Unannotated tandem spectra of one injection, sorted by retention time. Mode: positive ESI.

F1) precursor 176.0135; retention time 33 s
mz	125.0026	106.9920	158.0030	97.0077	176.0135	78.9972	148.0185
intensity	10000	4077	2443	2308	1619	462	404

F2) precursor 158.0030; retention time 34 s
mz	125.0023	106.9918	97.0075	78.9971
intensity	10000	6426	4670	1440

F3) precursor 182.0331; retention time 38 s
mz	117.9905	136.0011	159.0172	141.0065	99.9799
intensity	10000	9043	1171	1126	900

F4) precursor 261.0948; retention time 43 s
mz	261.0937	80.9481	214.9036	82.9450	232.9142	84.9598	156.9539	172.9433	178.8363	196.8472	243.1121	217.1345	196.8924	237.9198
intensity	10000	3440	3129	2558	1875	1433	507	437	435	420	417	392	388	388

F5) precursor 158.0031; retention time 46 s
mz	125.0025	106.9919	97.0076	78.9972	84.9598
intensity	10000	5278	4182	1021	667

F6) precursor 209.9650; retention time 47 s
mz	148.0186	130.0080	97.0077	120.0237	172.9428	190.9534	78.9972
intensity	10000	6885	3303	2260	661	657	532

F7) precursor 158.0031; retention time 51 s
mz	125.0025	106.9919	97.0076	78.9972
intensity	10000	5273	3918	1046

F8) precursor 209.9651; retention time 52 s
mz	148.0186	130.0080	97.0077	120.0237	78.9973	192.0651
intensity	10000	6548	2878	1874	513	375

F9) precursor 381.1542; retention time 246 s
mz	381.1571	363.1488	317.1396	345.1354	299.1284	317.1024	363.1088	271.1321	335.1128	257.1165	267.1667	215.1065	229.1224	364.1397
intensity	10000	7584	5879	5485	4832	4465	4189	3912	3801	3624	3266	3228	3225	3216

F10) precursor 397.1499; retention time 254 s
mz	333.1343	379.1373	361.1290	315.1229	287.1281	273.1123	241.1222	269.1171	199.1114	245.1172	343.1170	173.0958	380.1333	231.1016
intensity	10000	8569	8242	8003	6367	5757	5737	5024	4666	4551	4519	4387	4375	4250

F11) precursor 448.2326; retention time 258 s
mz	448.2314	367.1397	395.1320	349.1279	413.1419	109.0648	134.0963	430.1537	95.0491	377.1225	151.0751	321.1325	119.0854	83.0493
intensity	10000	1193	1171	988	880	660	641	579	547	531	521	495	489	480

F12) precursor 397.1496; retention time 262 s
mz	333.1341	379.1368	361.1289	315.1228	287.1281	273.1122	269.1175	351.1455	245.1170	227.1074	343.1176	199.1123	241.1232	231.1016
intensity	10000	9846	9414	8012	7679	5815	5090	4772	4725	4642	4633	4472	4438	4383

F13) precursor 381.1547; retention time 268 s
mz	381.1570	363.1461	317.1389	345.1341	299.1283	271.1327	229.1224	257.1164	215.1065	303.1239	164.0706	335.1504	253.1237	289.1440
intensity	10000	6841	6055	5356	5015	3716	3608	3342	3110	3081	3059	2759	2661	2661

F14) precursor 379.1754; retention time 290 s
mz	379.1802	361.1291	361.1682	315.1231	343.1553	333.1338	315.1593	287.1282	343.1182	297.1487	269.1175	241.1221	255.1387	105.0700
intensity	10000	4060	3413	3235	2896	2812	2795	2417	2389	2325	2156	1973	1893	1746

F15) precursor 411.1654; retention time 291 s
mz	411.1627	329.1379	393.1566	375.1435	301.1434	347.1489	241.1232	357.1331	287.1274	365.1616	376.1446	283.1333	255.1388	227.1064
intensity	10000	4214	3982	3804	3289	2969	2559	2429	2336	2281	2197	2179	2094	2085

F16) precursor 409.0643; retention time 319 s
mz	175.0078	391.1812	345.1350	391.1407	327.1609	373.1682	345.1723	373.1235	271.1340	285.1499	327.1240	173.0961	109.0649	299.1295
intensity	10000	7880	7719	7198	7120	6355	6334	5838	5443	5343	5274	5113	5000	4835

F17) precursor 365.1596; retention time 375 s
mz	365.1574	347.1488	301.1435	347.1864	319.1540	329.1380	329.1751	255.1378	301.1798	241.1224	283.1691	273.1486	283.1329	171.1171
intensity	10000	3169	3035	2440	2289	2119	2106	1974	1893	1771	1638	1627	1542	1538

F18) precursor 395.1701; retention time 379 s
mz	395.1675	93.0700	149.0963	377.1583	121.1013	331.1546	167.1069	215.1087	359.1473	271.1330	317.1385	229.1225	313.1436	107.0856
intensity	10000	5005	4446	4446	3708	3455	3176	2754	2751	2629	2566	2529	2500	2335

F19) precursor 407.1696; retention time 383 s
mz	407.1676	389.1540	343.1534	389.2043	371.1463	371.1870	375.1422	361.1624	171.1166	135.0805	301.1431	325.1782	269.1536	283.1322
intensity	10000	2751	1913	1798	1516	1333	1237	1205	1149	1144	1127	1126	1107	1105

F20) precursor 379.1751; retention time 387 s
mz	379.1730	361.1646	315.1591	269.1536	333.1688	297.1486	343.1544	287.1645	347.1479	255.1378	301.1436	159.1169	273.1488	109.0647
intensity	10000	3984	2910	2487	2174	2136	2035	1456	1396	1357	1326	1106	1050	1045

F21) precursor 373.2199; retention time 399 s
mz	373.2182	355.1531	355.1920	327.1590	157.1014	109.0650	338.1674	309.1841	173.0960	93.0699	161.0961	95.0493	105.0698	121.1012
intensity	10000	901	679	616	584	580	538	474	466	464	441	431	409	405

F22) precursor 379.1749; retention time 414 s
mz	379.1730	361.1642	315.1589	333.1689	343.1540	301.1434	107.0855	273.1485	297.1485	171.1166	319.1541	133.1012	269.1539	287.1646
intensity	10000	3411	2136	1915	1885	1771	1515	1426	1416	1407	1299	1276	1261	1210

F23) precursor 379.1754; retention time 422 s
mz	379.1728	361.1639	315.1590	133.1012	333.1695	343.1534	114.0916	107.0856	269.1537	119.0857	81.0699	361.2018	343.1911	255.1384
intensity	10000	3418	2585	1959	1954	1779	1738	1682	1660	1527	1500	1494	1478	1475

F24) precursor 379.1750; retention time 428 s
mz	379.1725	361.1636	315.1588	133.1010	343.1538	107.0854	333.1695	93.0698	287.1645	297.1484	301.1430	269.1537	123.0806	121.1010
intensity	10000	3196	2418	2290	1775	1772	1500	1481	1454	1416	1406	1388	1350	1328

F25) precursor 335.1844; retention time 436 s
mz	335.1832	317.1745	271.1691	289.1796	317.1375	299.1641	289.1431	243.1379	119.0857	159.1169	107.0856	271.1328	171.1167	95.0856
intensity	10000	1105	747	704	596	558	551	535	528	497	485	462	449	434

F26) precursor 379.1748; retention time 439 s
mz	379.1728	361.1635	81.0701	361.2015	315.1588	333.1695	343.1909	109.0650	343.1568	301.1438	269.1536	90.9765	362.1649	93.0700
intensity	10000	2979	2281	2065	1864	1469	1461	1449	1445	1340	1271	1239	1233	1224

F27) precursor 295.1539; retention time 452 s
mz	295.1521	193.0859	277.1438	237.1102	107.0856	217.1223	149.0963	235.1325	123.0805	249.1483	109.1012	119.0855	189.1275	231.1384
intensity	10000	3911	3064	2852	2756	2534	2313	2236	2189	2085	2045	1982	1957	1870

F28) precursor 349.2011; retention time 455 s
mz	349.1989	331.1905	331.1533	313.1799	303.1589	285.1485	186.1040	285.1845	229.1218	107.0856	257.1540	109.1011	133.1010	157.1011
intensity	10000	4061	3832	2721	2627	2526	2208	2128	1862	1841	1771	1711	1697	1693

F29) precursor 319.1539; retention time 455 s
mz	319.1520	301.1798	301.1431	273.1485	171.1168	255.1385	259.1324	283.1693	273.1822	213.1274	185.1324	227.1427	111.0805	145.1016
intensity	10000	2078	1849	1290	1251	1158	1086	1060	1049	981	977	966	947	887

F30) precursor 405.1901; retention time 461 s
mz	405.1884	387.1757	373.1647	341.1750	109.0649	387.2238	105.0698	95.0855	119.0854	107.0852	133.1014	109.1013	123.0804	157.1015
intensity	10000	1902	1345	1118	1062	1058	1041	1008	1007	995	964	948	883	880

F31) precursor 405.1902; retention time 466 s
mz	405.1881	387.1756	341.1748	387.2261	135.0806	107.0855	109.0648	369.1679	133.1011	369.2064	277.1410	345.1695	147.0803	121.1011
intensity	10000	1377	791	784	760	688	688	656	635	626	616	609	608	586

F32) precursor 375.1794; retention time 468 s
mz	375.1779	357.1686	329.1745	357.2058	145.1013	343.1532	107.0855	311.1642	119.0856	339.1956	133.1012	109.0650	315.1597	171.1168
intensity	10000	1442	840	687	658	654	648	612	606	599	598	583	582	562

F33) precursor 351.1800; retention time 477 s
mz	351.1782	333.1693	287.1644	293.1355	333.2062	315.1586	259.1704	119.0858	95.0854	133.1012	121.1011	319.1538	123.0804	273.1489
intensity	10000	3369	2288	2080	1957	1927	1720	1676	1674	1664	1631	1625	1615	1573

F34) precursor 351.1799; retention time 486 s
mz	351.1758	333.1700	293.1374	273.1495	95.0493	277.1604	334.1378	287.1651	315.1598	303.9826	145.1012	333.2076	319.1549	133.1016
intensity	10000	2377	1821	1705	1654	1628	1567	1566	1364	1251	1204	1151	1115	1096

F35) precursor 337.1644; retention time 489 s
mz	337.1626	319.1898	319.1529	107.0857	95.0856	83.0493	301.1798	291.1580	109.0649	133.1010	121.1014	273.1829	301.1433	259.1326
intensity	10000	2097	1682	1652	1573	1555	1495	1460	1443	1310	1299	1290	1220	1213

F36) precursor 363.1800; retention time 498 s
mz	363.1771	345.1688	303.8981	299.1639	345.2061	317.1746	107.0856	285.1486	171.1172	119.0854	95.0857	109.0651	327.1956	135.0809
intensity	10000	2947	2256	1917	1666	1564	1482	1449	1420	1388	1379	1320	1304	1267

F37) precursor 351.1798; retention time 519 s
mz	351.1775	293.1364	123.0805	121.1011	333.2046	333.1700	95.0854	107.0857	123.0418	319.1536	145.1010	109.1015	109.0648	315.1955
intensity	10000	3672	2269	2081	2029	2003	1884	1881	1862	1843	1771	1708	1648	1575

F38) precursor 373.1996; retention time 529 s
mz	373.1987	355.1903	245.1148	329.2092	109.0647	93.0698	119.0856	173.0964	133.1012	123.0420	327.1959	115.0864	183.1171	177.0897
intensity	10000	837	736	701	401	390	388	386	377	368	361	350	340	337

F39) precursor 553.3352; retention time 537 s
mz	553.3434	107.0854	81.0698	143.0858	121.1011	123.0422	109.0654	173.0961	109.1013	418.0670	135.0800	123.0807	105.0697	237.1089
intensity	10000	1055	1053	1027	879	815	767	703	691	639	638	635	609	596

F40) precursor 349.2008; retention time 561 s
mz	349.1972	331.1906	285.1850	303.1970	121.1010	313.1802	289.1799	93.0697	97.0649	109.1015	123.0805	95.0490	109.0648	107.0856
intensity	10000	2168	1473	1372	1320	1289	1273	1246	1201	1161	1151	1125	1121	1113

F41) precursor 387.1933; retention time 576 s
mz	331.1309	123.0419	97.0648	119.0851	123.0804	369.2056	95.0855	107.0855	81.0701	93.0699	133.1009	83.0494	105.0699	99.0443
intensity	10000	9649	8123	7396	7140	6994	6665	6651	6245	6004	5712	5486	5453	5088

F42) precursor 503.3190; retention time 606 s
mz	503.3135	123.0418	109.0648	123.0805	375.2146	121.1013	97.0646	109.1013	95.0857	81.0698	95.0491	119.0856	197.0783	107.0852
intensity	10000	1897	1753	1652	1591	1458	1445	1370	1284	1233	1191	1174	1152	1133

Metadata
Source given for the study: environmental samples
Mass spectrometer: Q Exactive
Run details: material: seawater dissolved organic matter extract; time: initial; extract: PPL solid-phase extraction, methanol eluate; setting: dark incubation experiment
Dataset: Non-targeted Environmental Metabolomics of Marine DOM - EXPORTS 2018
